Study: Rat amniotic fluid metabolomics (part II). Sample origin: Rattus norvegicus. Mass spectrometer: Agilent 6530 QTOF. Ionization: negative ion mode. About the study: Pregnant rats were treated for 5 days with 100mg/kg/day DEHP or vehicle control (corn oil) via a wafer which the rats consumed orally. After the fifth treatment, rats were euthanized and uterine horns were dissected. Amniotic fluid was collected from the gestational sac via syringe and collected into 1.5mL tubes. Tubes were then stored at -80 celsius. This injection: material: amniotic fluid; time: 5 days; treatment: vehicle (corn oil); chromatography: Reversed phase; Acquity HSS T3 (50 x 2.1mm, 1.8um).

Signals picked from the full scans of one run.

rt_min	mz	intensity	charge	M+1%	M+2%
21.57	343.867	9.7e2	-	-	-
21.57	211.918	9.6e2	-	-	-
21.58	536.299	2.8e3	1	29	-
21.58	415.249	1.2e3	-	-	-
21.58	175.960	9.9e2	-	-	-
21.60	203.885	1.3e3	-	-	-
21.61	562.314	4.0e3	1	32	-
21.61	586.316	1.8e3	1	37	-
21.62	379.273	1.0e3	-	-	-
21.63	378.273	1.8e3	-	-	-
21.63	280.622	1.4e3	-	-	-
21.63	300.902	1.4e3	-	-	-
21.63	238.930	1.1e3	-	-	-
21.64	217.866	1.0e3	-	-	-
21.65	606.302	1.7e3	1	40	-
21.65	529.287	1.1e3	-	-	-
21.66	277.148	1.4e3	-	-	-
21.67	527.195	1.3e3	-	-	-
21.67	155.002	1.3e3	-	-	-
21.67	659.142	1.3e3	1	51	-
21.67	246.886	9.9e2	-	-	-
21.69	450.263	1.8e3	-	-	-
21.70	440.888	1.6e3	-	-	-
21.70	379.271	1.3e3	-	-	-
21.71	310.930	3.3e3	-	-	-
21.71	397.239	2.1e3	-	-	-
21.71	446.904	1.0e3	-	-	-
21.72	260.912	1.1e3	-	-	-
21.72	125.874	9.9e2	-	-	-
21.72	299.151	9.9e2	-	-	-
21.72	284.876	9.6e2	-	-	-
21.73	104.953	1.1e3	-	-	-
21.73	178.952	1.0e3	-	-	-
21.75	179.056	9.6e2	-	-	-
21.76	328.098	2.5e3	-	-	-
21.76	397.116	2.2e3	-	-	-
21.76	319.228	1.8e3	-	-	-
21.76	280.625	1.1e3	-	-	-
21.77	299.096	3.7e3	1	29	-
21.77	329.127	3.3e3	-	-	-
21.77	576.287	2.4e3	-	-	-
21.77	318.069	2.1e3	-	-	-
21.77	267.158	2.0e3	-	-	-
21.77	299.142	1.6e3	-	-	-
21.77	654.301	1.4e3	-	-	-
21.77	319.224	1.3e3	-	-	-
21.77	320.071	1.1e3	-	-	-
21.77	578.280	9.9e2	-	-	-
21.77	260.908	9.6e2	-	-	-
21.77	552.286	4.2e3	1	34	40
21.78	630.302	2.4e3	-	-	-
21.78	224.064	1.4e3	-	-	-
21.78	556.326	1.3e3	-	-	-
21.79	498.263	3.8e3	-	-	-
21.79	379.260	2.3e3	-	-	-
21.80	526.316	2.3e3	1	28	-
21.80	383.257	1.4e3	-	-	-
21.80	238.077	1.2e3	-	-	-
21.80	184.913	1.2e3	-	-	-
21.81	366.212	3.1e3	-	-	-
21.81	285.243	2.6e3	-	-	-
21.81	284.224	2.1e3	-	-	-
21.82	243.197	2.9e3	-	-	-
21.82	235.171	2.3e3	-	-	-
21.82	474.265	2.2e3	-	-	-
21.82	135.899	1.5e3	-	-	-
21.82	417.230	1.5e3	-	-	-
21.82	219.847	1.2e3	-	-	-
21.82	205.840	2.7e3	-	-	-
21.82	233.861	2.1e3	-	-	-
21.83	668.273	3.6e3	1	42	-
21.83	596.274	3.2e3	1	33	-
21.83	610.247	2.8e3	1	41	19
21.83	298.156	2.5e3	-	-	-
21.83	674.289	2.2e3	1	41	-
21.83	624.264	2.1e3	1	57	-
21.83	736.260	1.7e3	1	35	-
21.83	269.212	1.6e3	-	-	-
21.83	203.886	1.4e3	-	-	-
21.83	664.260	1.3e3	-	-	-
21.83	295.227	1.3e3	-	-	-
21.83	281.863	1.2e3	-	-	-
21.83	804.246	1.2e3	-	-	-
21.83	125.875	1.2e3	-	-	-
21.83	217.866	1.1e3	-	-	-
21.83	658.241	1.0e3	1	40	-
21.84	207.837	2.7e3	-	-	-
21.84	170.870	1.2e3	-	-	-
21.84	658.249	1.1e3	1	36	-
21.84	127.870	9.5e2	-	-	-
21.85	495.279	2.4e3	1	34	-
21.85	209.836	9.7e2	-	-	-
21.86	271.227	4.8e3	-	-	-
21.87	378.259	4.4e3	-	-	-
21.87	293.212	2.3e3	-	-	-
21.87	102.949	3.0e3	-	-	-
21.87	299.150	1.1e3	-	-	-
21.88	621.320	3.4e3	-	-	-
21.88	255.823	9.9e2	-	-	-
21.89	429.299	4.0e3	-	-	-
21.89	475.306	3.2e3	1	45	-
21.89	623.320	1.3e3	-	-	-
21.89	257.820	1.2e3	-	-	-
21.89	497.290	1.1e3	-	-	-
21.89	260.911	9.1e2	-	-	-
21.90	215.870	1.4e3	-	-	-
21.91	598.271	1.2e3	-	-	-
21.91	611.248	1.2e3	1	57	-
21.91	541.327	1.0e3	-	-	-
21.92	269.839	1.7e3	-	-	-
21.92	271.834	1.3e3	-	-	-
21.92	164.837	9.7e2	-	-	-
21.92	365.139	9.5e2	-	-	-
21.94	477.321	4.7e3	1	36	-
21.94	431.316	2.6e3	1	38	-
21.94	622.295	2.0e3	1	41	-
21.94	700.306	1.5e3	1	34	-
21.95	694.288	2.0e3	-	-	-
21.95	636.260	2.0e3	-	-	-
21.95	650.280	1.7e3	1	36	-
21.95	246.888	9.5e2	-	-	-
21.97	646.289	3.4e3	-	-	-
21.97	674.276	3.1e3	1	43	-
21.97	160.842	2.4e3	-	-	-
21.97	162.839	2.4e3	-	-	-
21.97	714.275	1.5e3	1	34	-
21.97	792.287	1.2e3	-	-	-
21.97	708.259	1.1e3	-	-	-
21.97	776.249	1.1e3	-	-	-
21.97	416.336	9.7e2	-	-	-
21.97	718.288	3.9e3	1	44	15
21.97	660.261	3.9e3	1	44	-
21.97	724.304	2.4e3	1	38	-
21.97	516.287	2.2e3	1	36	39
21.97	786.274	2.0e3	1	45	-
21.97	680.317	1.6e3	-	-	-
21.97	648.286	1.2e3	1	46	-
21.97	368.246	1.1e3	-	-	-
21.97	594.302	1.1e3	1	50	-
21.97	742.275	9.6e2	1	42	-
21.98	602.302	2.3e3	1	43	-
21.98	502.145	1.2e3	-	-	-
21.98	583.325	1.0e3	-	-	-
21.98	243.890	9.5e2	-	-	-
21.99	568.266	3.6e3	1	38	-
21.99	504.139	9.2e2	-	-	-
22.00	600.205	1.9e3	1	57	-
22.00	624.209	1.9e3	1	49	-
22.00	235.858	1.5e3	-	-	-
22.00	558.237	1.5e3	-	-	-
22.00	582.239	1.4e3	-	-	-
22.00	630.238	1.4e3	-	-	-
22.00	516.153	9.3e2	-	-	-
22.01	592.266	3.4e3	1	42	-
22.01	136.892	3.3e3	1	17	-
22.01	102.945	2.7e3	-	-	-
22.01	201.889	2.1e3	-	-	-
22.01	198.931	1.6e3	-	-	-
22.01	654.236	1.5e3	-	-	-
22.02	117.929	3.4e3	-	-	-
22.02	380.264	1.2e3	-	-	-
22.02	313.236	1.2e3	-	-	-
22.02	246.884	1.0e3	-	-	-
22.02	184.912	9.8e2	-	-	-
22.03	299.234	2.8e3	-	-	-
22.03	190.926	1.0e3	-	-	-
22.04	365.233	1.7e3	-	-	-
22.04	114.934	1.6e3	-	-	-
22.04	427.201	1.0e3	-	-	-
22.05	269.213	2.9e3	1	21	-
22.05	492.111	9.5e2	-	-	-
22.05	328.893	9.4e2	-	-	-
22.07	622.292	2.9e3	1	38	-
22.07	700.305	2.8e3	1	30	-
22.07	762.274	1.8e3	-	-	-
22.07	714.274	1.5e3	1	42	-
22.07	830.264	9.5e2	-	-	-
22.07	768.296	9.4e2	-	-	-
22.07	752.245	9.2e2	-	-	-
22.07	650.278	4.6e3	1	41	11
22.07	636.258	4.1e3	1	51	21
22.07	646.290	3.7e3	1	32	44
22.07	694.287	3.5e3	1	36	-
22.07	786.273	2.1e3	-	-	-
22.07	708.261	1.5e3	-	-	-
22.07	684.259	1.5e3	-	-	-
22.07	854.261	1.0e3	1	45	-
22.08	842.592	4.0e3	1	60	20
22.08	504.309	2.8e3	-	-	-
22.08	818.592	2.3e3	1	48	-
22.08	393.288	1.7e3	-	-	-
22.08	742.279	1.6e3	1	39	-
22.08	426.169	1.2e3	-	-	-
22.08	386.195	9.3e2	-	-	-
22.09	528.308	4.1e3	1	39	-
22.09	724.305	3.3e3	1	38	-
22.09	134.865	2.4e3	-	-	-
22.09	680.317	2.3e3	1	41	-
22.09	382.183	2.3e3	-	-	-
22.09	387.219	2.0e3	-	-	-
